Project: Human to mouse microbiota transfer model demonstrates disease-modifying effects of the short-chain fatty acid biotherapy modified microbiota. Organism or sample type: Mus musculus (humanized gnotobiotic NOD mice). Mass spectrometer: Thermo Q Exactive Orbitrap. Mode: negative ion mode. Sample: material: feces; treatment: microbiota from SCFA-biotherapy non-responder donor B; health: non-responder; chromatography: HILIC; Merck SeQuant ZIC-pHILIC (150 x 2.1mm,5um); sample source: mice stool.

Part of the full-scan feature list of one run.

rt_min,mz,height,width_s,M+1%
12.32,207.008,3.1e5,12,-
12.33,181.017,7.9e5,15,-
12.33,272.125,7.7e5,15,-
12.33,205.083,6.9e5,22,-
12.33,132.066,4.1e5,22,-
12.33,216.051,3.8e5,54,-
12.33,356.098,3.2e5,37,-
12.35,383.025,1.0e6,23,-
12.35,398.131,5.4e5,16,-
12.35,453.172,4.6e5,15,-
12.35,358.150,4.4e5,22,-
12.35,268.013,4.0e5,17,-
12.35,246.061,3.1e5,12,-
12.35,111.020,3.1e5,11,-
12.36,122.085,1.6e6,15,-
12.36,210.077,7.7e5,30,-
12.36,276.049,4.7e5,15,-
12.36,117.019,3.3e5,14,-
12.36,329.086,3.2e5,15,-
12.38,160.061,2.6e6,20,-
12.38,381.028,1.7e6,25,-
12.38,308.100,7.6e5,33,-
12.38,396.129,4.8e5,17,-
12.38,276.081,4.2e5,13,-
12.38,234.061,3.4e5,15,-
12.39,409.042,2.3e6,52,19
12.39,240.087,9.3e5,50,-
12.39,258.061,9.0e5,53,-
12.39,290.054,8.9e5,41,-
12.39,150.017,8.4e5,27,-
12.39,387.140,7.7e5,21,-
12.39,290.115,5.5e5,26,-
12.39,614.191,5.0e5,17,-
12.39,309.061,4.5e5,18,-
12.39,511.085,3.4e5,13,-
12.41,209.012,5.0e5,34,-
12.41,290.141,4.2e5,21,-
12.41,294.059,4.1e5,47,-
12.41,375.034,3.4e5,15,-
12.42,320.098,2.1e6,39,21
12.42,282.059,1.1e6,25,-
12.42,581.182,7.1e5,18,-
12.42,321.082,6.3e5,44,-
12.42,152.986,6.0e5,18,-
12.42,117.075,5.5e5,15,-
12.42,290.034,5.1e5,28,-
12.42,603.164,4.3e5,23,-
12.42,185.093,3.8e5,37,-
12.42,106.022,3.5e5,15,-
12.42,469.168,3.4e5,9,-
12.44,312.070,2.7e6,45,15
12.44,334.052,7.2e5,21,-
12.44,304.041,4.5e5,21,-
12.44,220.072,4.1e5,39,-
12.44,295.129,3.7e5,26,-
12.44,507.193,3.3e5,13,-
12.44,251.056,3.3e5,70,-
12.45,244.020,9.9e5,33,-
12.45,396.052,5.0e5,26,-
12.45,267.090,4.5e5,9,-
12.45,238.108,4.0e5,19,-
12.45,133.042,3.7e5,14,-
12.45,355.162,3.5e5,17,-
12.45,431.118,3.5e5,53,-
12.45,338.109,3.1e5,9,-
12.47,216.099,2.7e6,22,-
12.47,361.126,1.6e6,43,-
12.47,233.103,1.4e6,41,-
12.47,187.109,1.2e6,15,-
12.47,150.042,8.6e5,16,-
12.47,315.120,6.2e5,40,-
12.47,417.129,5.2e5,20,-
12.47,256.119,4.6e5,23,-
12.47,281.066,3.1e5,7,-
12.48,278.088,2.1e6,27,-
12.48,136.088,1.6e6,20,-
12.48,202.060,7.0e5,17,-
12.48,418.146,7.0e5,12,-
12.48,583.196,4.5e5,24,-
12.48,458.153,4.4e5,9,-
12.50,341.147,7.3e5,20,-
12.50,155.035,5.4e5,25,-
12.50,197.056,3.9e5,16,-
12.50,403.009,3.4e5,27,-
12.50,217.036,3.4e5,32,-
12.51,184.061,9.6e5,30,-
12.51,616.198,4.3e5,17,-
12.51,518.117,3.1e5,13,-
12.53,180.078,2.6e6,22,10
12.53,228.099,1.1e6,19,-
12.53,208.061,6.7e5,21,-
12.53,226.978,4.0e5,5,-
12.53,362.128,3.4e5,43,-
12.54,202.035,1.1e6,16,-
12.54,185.012,8.9e5,13,-
12.54,195.077,7.4e5,17,-
12.54,346.114,6.8e5,26,-
12.54,261.087,5.7e5,14,-
12.54,243.098,5.2e5,42,-
12.54,200.984,4.2e5,16,-
